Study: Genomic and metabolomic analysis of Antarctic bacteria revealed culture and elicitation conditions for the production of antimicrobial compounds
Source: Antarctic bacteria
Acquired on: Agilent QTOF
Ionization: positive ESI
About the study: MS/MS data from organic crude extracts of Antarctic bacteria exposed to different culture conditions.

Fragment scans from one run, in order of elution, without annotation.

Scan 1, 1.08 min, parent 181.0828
51.010 100
52.012 18
53.025 10
55.026 8
56.001 8
60.991 8
63.008 19
66.018 6
67.027 11
68.032 10
69.037 7
70.047 25
72.988 10
73.996 22
75.004 76
75.998 10
76.010 12
77.019 88
78.022 26
80.031 9
89.016 15
90.026 7
97.990 10
101.012 19
113.009 11
114.009 10
126.014 32
140.011 10

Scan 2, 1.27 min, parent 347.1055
51.939 33
86.006 51
86.061 100
103.056 6
106.068 19
116.998 16
122.015 41
130.069 81
130.139 19
157.983 39
159.090 35
184.059 12

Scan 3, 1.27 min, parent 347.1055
91.055 62
101.047 20
107.059 28
115.060 92
130.069 27
131.073 41
143.063 57
145.076 59
150.956 100
203.082 58

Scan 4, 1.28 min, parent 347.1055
55.019 19
77.041 30
103.058 26
127.054 24
128.052 31
130.072 100
181.074 12
241.048 10
249.092 11
258.117 8

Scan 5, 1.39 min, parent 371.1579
57.063 21
68.042 48
72.073 22
77.029 17
79.048 12
91.045 100
91.063 15
92.055 12
94.042 16
107.037 18
127.039 29
128.037 22
129.057 33
130.053 25
144.030 16
152.004 16
153.057 22
154.051 14
157.057 17
158.044 18
168.055 27
169.064 31
171.071 21
178.064 17
222.014 13
231.085 13
291.070 18
325.092 18

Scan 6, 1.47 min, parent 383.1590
55.013 33
55.045 17
67.968 25
113.011 71
120.042 10
130.054 26
144.039 50
144.067 4
152.037 24
158.035 23
173.055 100
197.052 42
198.060 73
202.088 95
215.070 21
222.064 27
223.058 17
230.073 45
233.062 17

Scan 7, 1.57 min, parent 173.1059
50.012 11
51.022 42
62.017 6
63.021 40
64.019 4
65.038 14
66.031 4
75.022 36
76.032 3
77.037 31
78.035 8
81.042 3
89.038 100
90.045 16
91.052 9
93.056 4
106.038 15
115.039 15
116.061 5
117.056 4
130.066 5

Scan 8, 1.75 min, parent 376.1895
68.995 16
77.038 53
91.054 35
103.051 23
104.047 19
105.032 47
115.052 61
116.054 21
117.056 16
127.053 23
128.059 100
129.066 53
130.063 63
141.069 22
144.078 19
145.051 25
153.069 21
154.071 32
155.084 20
159.066 63
165.070 22
166.073 20
167.076 27
172.075 43
183.066 30
184.074 64
196.072 20
260.101 21

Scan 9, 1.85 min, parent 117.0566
50.015 34
51.022 31
52.017 3
58.064 4
61.008 25
62.016 51
63.023 100
64.024 14
65.041 13
74.017 11
86.015 9
89.038 12

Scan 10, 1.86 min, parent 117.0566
50.016 16
51.022 28
61.007 32
62.015 42
63.022 100
64.026 8
73.007 8
74.015 26
75.008 5
89.037 7

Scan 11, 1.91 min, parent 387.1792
51.017 4
65.031 3
77.030 57
79.045 49
80.046 4
91.044 12
103.042 25
105.058 100
106.062 8
115.042 3
119.033 4

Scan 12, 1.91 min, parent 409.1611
57.024 59
77.028 67
79.047 72
81.059 46
92.047 18
117.050 5
119.049 41
120.028 37
120.060 94
121.014 35
132.025 46
144.064 100
145.069 93
154.045 16
156.057 46
159.050 54
164.074 81
167.054 49
173.065 64
180.060 36
186.056 34
196.050 98
199.072 20
203.065 8
219.060 16

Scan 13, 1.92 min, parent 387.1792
77.028 50
79.043 46
80.045 4
91.042 6
103.042 21
105.058 100
106.061 9

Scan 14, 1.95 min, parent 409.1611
68.045 100
77.032 9
79.047 20
92.038 31
99.922 66
99.935 10
116.050 40
128.051 15
129.058 27
131.058 13
142.051 41
144.063 24
153.056 16
154.046 38
155.058 11
158.040 25
161.985 13
167.050 41
175.067 24
183.046 57
184.054 43
186.067 17
187.077 29
195.059 25
196.049 31
197.058 18
207.054 16
267.079 51

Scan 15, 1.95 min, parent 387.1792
51.018 7
55.014 3
77.030 56
79.046 47
91.043 9
103.044 29
104.047 4
105.022 3
105.059 100
106.061 12
117.054 4
128.049 5
129.052 5
130.053 9
154.050 5
184.056 6

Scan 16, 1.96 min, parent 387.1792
51.018 3
65.032 5
77.030 50
79.045 44
80.047 4
91.045 11
103.042 24
104.047 4
105.059 100
106.060 11
115.041 5
127.038 4
128.047 10
129.054 3
130.050 5
144.064 6
153.055 4
154.048 8
167.052 3
170.039 3
172.060 5
183.051 4
184.056 5

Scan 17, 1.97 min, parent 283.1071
51.018 38
53.032 8
63.014 8
65.031 52
66.037 6
77.030 100
78.026 11
78.034 14
79.046 9
80.044 13
91.043 22
92.014 4
92.038 8
104.039 11
105.022 3
105.050 5
106.054 8
116.031 5
132.034 4
133.034 5
165.051 7

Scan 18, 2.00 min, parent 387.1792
65.031 4
69.027 4
77.030 57
78.033 4
79.045 51
91.043 10
93.059 4
103.042 22
105.058 100
106.060 12
184.055 6

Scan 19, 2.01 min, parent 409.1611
81.059 100
117.054 12
144.065 20
154.048 56
160.066 20

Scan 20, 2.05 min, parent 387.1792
51.031 4
65.048 3
77.052 45
78.054 8
79.068 42
80.070 6
91.071 10
103.072 20
105.089 100
106.091 10

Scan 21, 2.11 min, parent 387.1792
51.017 3
77.029 39
78.033 7
79.045 44
80.048 5
91.043 7
103.042 23
105.058 100
106.060 13
115.040 5
127.040 4
129.054 4
183.045 3
184.053 10

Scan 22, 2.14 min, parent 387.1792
77.030 45
79.045 39
91.043 9
103.042 14
105.058 100
106.060 8

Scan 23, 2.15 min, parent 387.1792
77.030 53
78.034 4
79.045 50
80.051 5
91.043 10
103.043 20
105.058 100
106.060 5
129.053 4

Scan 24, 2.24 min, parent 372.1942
54.012 11
77.007 40
91.017 11
103.011 10
115.006 49
116.006 14
117.021 10
118.017 23
127.001 17
128.010 49
129.015 22
130.010 53
141.011 38
143.013 14
144.022 100
152.003 9
154.000 26
155.009 15
157.992 10
167.003 11
172.004 26
182.991 23
184.001 13
186.012 16
195.993 9
198.010 19
210.007 24
211.004 10

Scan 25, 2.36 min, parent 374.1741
55.011 9
55.049 26
57.026 22
68.004 16
77.028 32
79.044 11
91.044 60
92.045 12
103.042 13
104.041 8
115.041 57
116.044 15
117.057 21
127.039 40
128.047 100
129.057 24
130.052 28
131.071 8
141.054 21
144.026 9
153.050 13
154.063 16
158.039 13
159.050 9
167.050 9
172.055 18
184.051 14
309.074 7

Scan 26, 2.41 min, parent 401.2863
65.035 82
70.064 28
74.056 18
115.052 100
117.051 30
148.082 38
184.113 62
267.967 41
274.158 4

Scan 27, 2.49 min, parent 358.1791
53.036 10
55.052 12
68.011 8
77.036 15
78.043 8
89.038 43
93.056 9
105.032 9
115.052 22
116.049 21
127.053 26
128.060 100
129.069 71
130.066 33
141.068 8
144.042 20
145.051 10
153.072 7
154.065 29
156.078 54
157.082 9
158.060 11
159.066 17
167.073 18
183.067 38
184.075 72
185.075 9
196.074 20

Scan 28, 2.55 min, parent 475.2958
55.062 3
57.079 100
58.082 3
77.051 60
78.054 4
91.070 30
95.065 7
103.069 5
105.086 14
107.103 4
117.091 4
132.064 4
147.136 6
152.090 8
153.097 15
157.032 3
175.045 14
215.066 8
251.092 19
252.090 5

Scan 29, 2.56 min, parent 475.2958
51.033 3
57.079 100
58.083 7
77.052 35
91.068 16
95.065 14
105.091 4
117.086 3
119.107 8
147.143 3
152.090 10
153.094 11
154.098 3
175.046 12
233.073 3
251.091 10

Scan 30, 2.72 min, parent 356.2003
54.028 21
55.049 68
57.063 17
77.031 78
79.045 17
89.030 18
91.043 51
102.021 22
103.043 27
115.040 100
118.051 32
127.041 27
128.046 57
129.057 25
130.049 47
141.053 50
143.056 37
144.064 98
153.053 19
154.048 50
160.049 17
167.053 36
168.063 22
172.060 16
184.057 36
186.069 27
196.053 22
197.057 26

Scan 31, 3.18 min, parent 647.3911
55.052 4
57.069 100
69.033 11
69.043 4
72.082 5
91.058 6
105.066 32
106.069 6
133.101 5
135.109 9
147.112 8
161.128 5
235.051 13
278.084 6
291.109 13
347.173 4

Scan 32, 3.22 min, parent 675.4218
55.054 13
69.034 12
83.049 100
85.027 65
107.008 23
107.083 35
119.079 17
122.023 18
135.078 20
142.060 11
177.003 28
177.079 16
201.084 5
391.277 10
403.226 7
419.168 9

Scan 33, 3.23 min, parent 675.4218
69.033 100
83.050 13
105.066 18
119.085 30
135.077 5
149.106 24
160.063 13
255.222 5
291.693 11
413.329 7

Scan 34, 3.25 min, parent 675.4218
69.032 52
69.069 24
71.051 31
73.026 59
85.028 52
93.065 22
97.060 22
105.068 100
105.887 8
121.064 5
295.283 10
390.347 24
406.231 20
428.309 35
547.450 13
675.413 15
